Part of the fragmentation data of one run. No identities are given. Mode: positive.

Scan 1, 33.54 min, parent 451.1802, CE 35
144.983 173
163.007 119
167.005 999
168.088 144
205.024 88
217.087 174
235.022 228
252.998 121
264.966 75
270.783 121
287.146 87
288.149 215
289.202 168
294.976 99
300.928 166
415.090 72
432.348 209
433.234 285

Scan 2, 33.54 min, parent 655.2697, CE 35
188.127 341
205.026 999
206.171 42
379.230 43
397.153 179
414.968 166

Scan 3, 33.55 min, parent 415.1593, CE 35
149.128 154
166.966 928
213.014 85
229.193 55
231.041 105
249.018 54
257.097 73
275.076 124
277.028 190
289.078 182
351.217 60
353.244 111
361.215 60
369.277 125
379.281 241
387.200 179
396.392 232
397.168 999

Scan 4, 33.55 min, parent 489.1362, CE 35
149.078 42
403.286 64
445.242 999
471.314 56

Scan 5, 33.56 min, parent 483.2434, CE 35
188.087 211
205.065 457
285.117 115
303.238 999
321.095 277
339.077 114
349.135 57
351.286 72
419.305 53
439.266 82
442.033 135
447.289 65
459.529 51
464.974 421
474.131 101

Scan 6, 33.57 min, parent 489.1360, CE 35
341.193 67
445.290 999
470.447 46
471.238 91

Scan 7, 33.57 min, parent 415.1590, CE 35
121.067 63
139.040 68
149.021 139
166.983 879
213.051 62
231.080 96
275.066 88
276.977 223
289.030 171
293.107 74
351.240 69
353.255 85
369.184 92
379.133 359
387.230 226
396.371 157
397.188 999
406.456 82

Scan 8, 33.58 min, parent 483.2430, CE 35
188.121 242
205.056 485
285.302 108
303.217 999
321.009 162
338.660 204
354.020 56
362.147 68
414.379 58
437.272 61
439.340 136
442.208 123
447.295 127
453.766 50
459.555 145
464.518 79
465.208 410
469.026 111

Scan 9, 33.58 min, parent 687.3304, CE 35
205.102 999
258.951 274
285.136 309
295.258 376
302.739 610
312.854 137
350.760 214
424.496 204
482.435 233
483.215 150
555.218 182
572.065 235
604.919 165
634.740 202
646.255 219
668.570 662
669.581 625
679.046 255

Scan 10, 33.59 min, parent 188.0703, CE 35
144.016 113
145.961 999

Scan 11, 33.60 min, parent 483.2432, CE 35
188.136 150
205.076 293
280.026 50
285.240 162
303.248 999
320.224 58
321.252 153
334.254 51
338.928 45
350.749 134
378.673 68
381.211 67
425.663 45
436.214 67
439.216 70
441.827 106
447.328 49
465.335 508

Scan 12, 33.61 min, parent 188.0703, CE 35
144.058 117
145.964 999

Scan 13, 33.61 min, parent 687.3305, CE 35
205.111 915
259.097 100
285.188 101
294.925 999
302.357 193
303.151 154
320.968 226
332.141 116
332.746 149
393.033 101
482.567 382
483.183 196
504.942 196
620.186 117
656.046 132
664.828 87
668.361 150
669.229 429

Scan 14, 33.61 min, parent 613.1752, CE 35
188.084 57
205.134 63
287.077 53
288.192 61
393.180 80
405.153 70
437.232 57
451.149 42
475.319 103
492.819 55
559.387 57
577.258 490
595.102 999

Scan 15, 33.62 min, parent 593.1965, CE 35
188.117 591
205.093 999
431.319 50
549.166 55
574.376 77
575.346 83

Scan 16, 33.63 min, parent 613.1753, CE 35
188.084 48
205.069 79
287.151 49
288.117 64
393.206 86
436.996 45
450.323 105
475.179 157
484.445 44
559.265 120
576.558 120
577.287 746
587.587 50
594.738 403
595.365 999

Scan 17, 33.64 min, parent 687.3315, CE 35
205.101 899
213.019 108
249.120 105
259.203 102
295.047 999
302.711 327
312.878 188
320.930 233
333.277 140
350.415 166
482.979 590
554.516 231
625.255 103
650.767 145
668.509 334
669.303 546
675.457 125
677.156 190

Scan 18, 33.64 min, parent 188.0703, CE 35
144.025 111
146.003 999

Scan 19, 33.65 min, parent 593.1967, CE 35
188.088 482
205.083 999
574.250 46
575.276 45

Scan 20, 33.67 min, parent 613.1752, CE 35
475.165 90
559.273 86
577.276 502
595.160 999

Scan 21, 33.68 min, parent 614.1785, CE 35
205.010 59
348.156 41
390.169 75
405.005 60
408.391 66
437.189 52
475.206 104
476.204 49
559.324 94
577.131 551
578.256 300
595.139 999
596.234 460

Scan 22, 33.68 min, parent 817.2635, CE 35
457.236 57
475.110 155
559.269 152
577.171 656
595.237 999
613.095 756

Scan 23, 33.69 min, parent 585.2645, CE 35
188.106 439
205.025 999
407.148 42
566.587 46
567.393 49

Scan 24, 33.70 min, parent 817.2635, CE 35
457.260 77
475.274 84
493.034 50
559.194 97
577.181 514
595.166 999
613.075 670

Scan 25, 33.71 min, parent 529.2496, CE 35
172.994 102
188.117 622
190.886 98
205.082 999
294.838 65
325.248 54
334.862 44
353.142 172
367.202 94
427.260 166
445.232 102
482.979 107
485.433 85
493.157 52
495.192 45
510.308 64
511.307 461
517.654 55

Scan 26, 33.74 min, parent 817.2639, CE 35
457.232 74
475.103 109
541.209 60
559.245 105
576.718 55
577.350 545
595.183 999
613.030 679

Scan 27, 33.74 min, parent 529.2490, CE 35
155.141 73
188.137 631
190.909 121
205.101 999
295.114 90
353.122 185
367.179 109
400.302 70
409.282 115
414.387 86
427.196 225
445.142 145
467.238 132
483.050 96
510.325 109
511.320 397
517.374 145
519.961 111

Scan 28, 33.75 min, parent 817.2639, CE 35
433.355 43
457.201 91
475.153 108
476.155 40
559.317 125
560.315 65
577.258 490
578.233 377
595.186 999
596.261 570
612.987 787
614.092 273
799.081 59
800.389 51

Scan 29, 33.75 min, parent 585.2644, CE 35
188.053 381
205.009 999
407.489 44
408.367 47
409.271 74
566.154 44
567.270 100

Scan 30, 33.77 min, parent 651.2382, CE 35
188.012 379
205.076 999
489.474 41
531.244 52
615.386 50
633.129 339

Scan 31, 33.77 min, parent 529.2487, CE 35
155.141 202
173.035 265
188.076 422
191.118 308
205.050 999
250.211 134
294.857 174
352.949 188
366.346 114
413.706 111
427.193 256
445.195 269
465.169 108
482.687 164
485.430 102
510.482 261
511.318 622
512.479 109

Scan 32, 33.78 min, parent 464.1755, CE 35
144.984 96
158.985 50
162.844 242
252.825 46
288.194 41
303.056 91
320.315 202
321.010 999
333.196 112
338.317 100
339.022 771
356.197 42
446.487 100

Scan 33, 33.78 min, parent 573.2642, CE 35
188.047 536
205.127 999
369.319 52
411.305 42
529.213 74
537.354 69
555.271 93
565.529 53

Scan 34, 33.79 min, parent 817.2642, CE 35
441.105 49
457.175 83
458.184 85
475.206 75
476.084 83
560.401 66
577.205 626
578.265 749
595.234 715
596.224 999
613.021 734
614.032 770
756.641 45

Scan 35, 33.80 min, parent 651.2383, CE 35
188.101 380
205.036 999
531.146 44
615.316 56
633.268 164

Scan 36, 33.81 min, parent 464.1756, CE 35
144.995 67
162.935 163
303.041 66
320.846 999
333.258 48
338.807 799
446.480 59

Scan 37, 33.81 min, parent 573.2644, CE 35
188.085 443
205.021 999
365.257 44
393.255 40
487.079 66
529.166 78
537.206 80
545.870 44
555.077 245

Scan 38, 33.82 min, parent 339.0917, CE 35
159.131 43
162.912 97
177.051 183
205.100 91
231.087 95
261.137 194
291.076 303
295.076 79
303.045 217
311.195 52
321.231 999
327.733 40

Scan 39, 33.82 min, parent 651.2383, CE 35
188.001 414
205.024 999
206.127 42
633.279 195
634.348 74

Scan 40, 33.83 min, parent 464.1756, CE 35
144.977 82
163.025 185
266.709 48
302.885 85
320.258 247
320.981 999
338.814 935
356.139 43
428.931 45
446.757 43

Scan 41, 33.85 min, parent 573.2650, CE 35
188.048 401
205.078 999
388.463 70
528.289 55
555.236 90
558.653 53

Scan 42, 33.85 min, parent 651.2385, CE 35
188.024 365
205.009 999
633.283 144
634.388 58

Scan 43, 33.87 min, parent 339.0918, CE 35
159.045 45
162.879 81
177.020 102
205.184 66
261.094 192
291.170 166
293.129 49
295.106 43
303.163 121
321.089 999

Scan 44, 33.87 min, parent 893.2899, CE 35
302.094 791
352.100 287
430.829 905
443.237 172
476.485 355
505.026 312
509.525 239
520.511 330
521.149 220
536.728 277
592.459 166
593.556 177
609.177 999
641.250 555
656.336 181
699.265 707
875.548 174
878.650 172

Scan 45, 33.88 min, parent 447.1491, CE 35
262.058 250
284.263 315
285.127 999
316.965 222
318.221 185
321.011 475
338.232 258
339.030 403
366.138 195
368.216 219
400.461 380
401.309 193
402.291 315
407.045 223
411.346 289
428.346 652
429.176 923
437.290 453

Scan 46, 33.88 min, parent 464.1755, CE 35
144.917 72
162.855 251
163.939 60
270.885 44
302.949 76
303.976 53
320.315 268
320.997 999
322.019 653
333.306 84
338.401 243
339.021 761
339.886 533

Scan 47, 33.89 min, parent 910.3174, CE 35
384.239 102
392.206 103
451.400 192
463.072 177
517.284 171
576.238 184
645.607 346
727.117 141
747.316 116
771.224 282
786.024 452
797.500 968
807.752 347
822.231 242
823.338 218
833.379 405
891.501 344
892.545 999

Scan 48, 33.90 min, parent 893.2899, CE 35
397.410 240
421.018 655
445.466 170
473.317 341
485.326 334
567.336 331
569.705 314
583.494 263
592.235 201
734.638 580
760.510 181
774.247 310
805.010 326
807.762 253
828.178 347
831.695 320
838.976 190
864.340 999

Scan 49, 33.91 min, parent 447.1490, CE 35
199.182 221
284.157 204
285.107 751
299.034 192
299.972 158
315.094 153
317.128 180
320.706 502
338.850 956
346.210 166
401.023 371
402.243 191
410.353 148
419.349 192
428.238 914
429.234 999
437.715 314
438.755 182

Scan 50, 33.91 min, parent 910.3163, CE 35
283.970 255
332.147 538
478.989 353
543.393 259
548.267 236
581.251 527
623.279 385
643.088 280
661.246 546
669.799 287
763.916 926
811.377 243
816.561 530
817.844 489
835.957 258
837.338 301
872.526 999
891.091 411

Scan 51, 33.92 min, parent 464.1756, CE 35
145.009 60
162.875 172
302.978 53
320.309 247
320.971 867
321.913 372
338.863 999
339.958 240
356.251 40
446.203 44
446.923 54

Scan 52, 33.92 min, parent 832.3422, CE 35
281.233 58
341.352 59
388.372 71
499.253 73
520.350 74
540.379 116
547.276 115
613.525 151
648.534 999
655.558 185
665.853 122
703.226 57
706.429 180
728.051 67
771.122 156
778.688 143
788.562 330
814.495 355

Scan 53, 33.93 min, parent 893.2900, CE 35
355.436 423
404.494 296
461.119 169
477.256 298
504.401 999
538.125 150
559.040 495
583.099 145
654.413 159
659.544 247
713.098 354
725.615 438
759.427 268
794.680 175
839.458 320
874.898 557
875.511 365
883.502 935

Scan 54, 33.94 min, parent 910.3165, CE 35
354.344 180
365.257 116
375.112 170
408.376 173
502.849 100
564.605 477
573.365 311
581.916 865
586.788 457
625.898 385
654.575 150
670.244 215
728.579 160
747.891 586
779.230 650
832.733 999
839.481 355
873.546 243

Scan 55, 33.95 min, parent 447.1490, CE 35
199.079 579
248.871 153
262.104 279
284.118 155
285.160 471
299.192 172
315.267 177
317.349 212
320.775 382
338.900 679
401.214 270
402.326 234
409.499 157
411.299 170
428.180 999
429.245 960
437.496 163
439.147 198

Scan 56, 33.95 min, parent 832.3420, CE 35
464.511 101
529.257 79
547.596 149
551.281 151
568.387 74
628.116 140
648.585 999
669.539 111
670.261 93
686.593 78
707.165 133
712.714 98
760.401 76
762.608 95
768.681 306
788.890 197
813.748 234
814.620 320

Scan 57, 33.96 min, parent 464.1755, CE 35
144.897 87
162.991 207
163.890 46
303.034 85
303.974 45
320.379 339
321.022 901
322.017 538
338.875 999
340.004 417
356.186 54
428.934 45
429.937 43
446.386 44
447.286 96

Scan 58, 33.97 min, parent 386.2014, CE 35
114.934 95
162.939 48
206.760 100
236.983 246
240.833 49
257.972 71
258.835 332
295.073 999
342.134 51
368.715 567

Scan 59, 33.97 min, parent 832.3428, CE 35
320.323 79
365.240 47
440.393 59
502.677 146
547.453 53
570.527 115
608.958 45
633.792 47
648.386 999
651.666 93
661.810 182
676.792 89
716.460 70
743.595 137
745.632 54
786.712 145
814.807 251
816.827 254

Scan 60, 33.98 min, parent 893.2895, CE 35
260.021 189
366.039 239
402.944 383
422.304 256
424.125 646
437.250 198
440.331 300
559.150 208
574.446 214
592.558 417
746.937 384
761.332 166
764.762 296
795.469 315
814.244 250
818.797 518
845.488 999
876.671 449

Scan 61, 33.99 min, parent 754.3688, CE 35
278.103 414
325.385 141
348.129 219
398.902 269
422.321 222
427.425 549
522.809 263
548.633 112
554.331 150
592.440 433
599.601 247
604.537 421
622.336 195
625.210 320
655.827 198
690.023 402
704.198 250
736.472 999

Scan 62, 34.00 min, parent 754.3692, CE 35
253.165 302
393.407 497
414.660 474
462.323 857
468.276 776
494.359 497
502.082 310
506.006 356
518.113 351
619.789 631
622.161 339
626.729 534
705.463 999
718.555 305
726.569 791
731.548 867
736.262 706
737.784 894

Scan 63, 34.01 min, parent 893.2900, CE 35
299.214 174
393.279 372
592.460 259
642.096 209
657.141 281
663.268 153
672.269 244
713.918 169
760.553 420
773.197 231
795.654 165
829.654 289
847.453 203
853.153 260
857.978 999
868.626 153
875.389 174
876.476 396

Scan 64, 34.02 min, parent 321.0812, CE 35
96.986 84
126.920 230
144.968 469
162.814 720
176.968 95
203.132 100
217.035 53
243.070 76
246.094 48
249.220 82
273.089 90
275.250 175
277.000 115
285.281 90
289.295 80
291.192 167
303.106 999
312.240 417

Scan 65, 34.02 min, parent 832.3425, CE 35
282.139 127
363.424 143
387.028 121
436.999 83
507.036 129
532.243 93
617.277 92
648.420 999
649.484 229
665.877 271
679.396 201
683.165 120
744.236 363
789.520 85
797.850 115
800.199 95
810.123 104
815.500 139

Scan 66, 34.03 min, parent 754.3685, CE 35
233.733 209
269.268 275
299.253 104
306.281 214
397.412 168
430.525 135
467.538 240
517.009 289
522.302 245
535.193 373
578.473 134
592.070 329
608.683 98
639.430 121
656.413 810
725.724 175
736.341 999
737.543 192

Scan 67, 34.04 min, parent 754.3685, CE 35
325.143 238
403.356 349
416.334 279
439.342 271
457.212 294
580.828 381
586.676 344
592.997 226
619.217 237
626.115 428
692.680 450
699.806 456
706.574 297
712.412 293
722.379 237
733.001 999
734.509 491
737.322 381

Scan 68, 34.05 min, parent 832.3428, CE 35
529.387 162
533.543 141
547.457 150
623.973 142
640.221 126
648.502 999
649.317 137
650.844 100
661.631 101
726.245 161
743.224 158
768.956 251
786.754 115
789.104 111
799.462 188
815.474 194
816.984 202
823.330 231

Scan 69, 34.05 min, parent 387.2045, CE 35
181.043 123
225.067 200
230.818 181
245.157 199
262.134 122
263.057 130
294.849 321
295.992 839
301.287 194
320.968 361
326.973 158
340.836 161
343.211 815
351.097 205
357.296 154
369.108 999
369.863 384
377.751 123

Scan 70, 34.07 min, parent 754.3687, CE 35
356.252 215
391.357 199
468.856 261
471.499 201
506.005 306
524.638 456
531.559 368
536.570 648
563.671 377
584.980 723
586.412 999
593.290 210
627.564 260
702.744 209
704.369 650
718.630 247
722.930 523
734.030 494

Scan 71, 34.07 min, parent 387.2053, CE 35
202.766 73
207.215 100
225.231 102
231.033 85
241.078 85
259.801 182
261.317 82
266.049 102
278.104 72
295.172 86
295.909 370
297.084 176
314.384 74
341.163 89
343.306 323
351.275 105
359.082 80
369.203 999

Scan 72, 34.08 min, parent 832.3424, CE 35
439.286 495
446.954 303
505.408 234
530.302 459
567.298 298
619.413 201
648.148 872
648.830 999
649.600 599
661.184 251
707.119 455
726.658 347
797.289 256
807.614 804
814.458 292
815.443 288
817.260 828
819.567 340

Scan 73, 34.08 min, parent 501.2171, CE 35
325.141 999
333.201 46
339.172 91
381.061 40
440.994 74
455.192 50
465.246 64
479.556 45
483.226 170
492.155 113

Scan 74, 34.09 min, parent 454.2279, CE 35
153.027 181
206.040 130
230.962 88
248.865 999
292.218 103
383.108 183
388.093 69
401.299 640
407.313 69
408.267 123
418.174 129
418.938 594
435.328 105
436.214 255
436.851 241

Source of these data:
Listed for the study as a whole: Petroselinum crispum, blank sample
Acquired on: LTQ-FT (Thermo Fisher Scientific)
This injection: cultivar: Paramount; treatment: cultivation shelf grown; tissue: shoot; organism: Petroselinum crispum
Data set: LC-MS analysis of parsley
Accession: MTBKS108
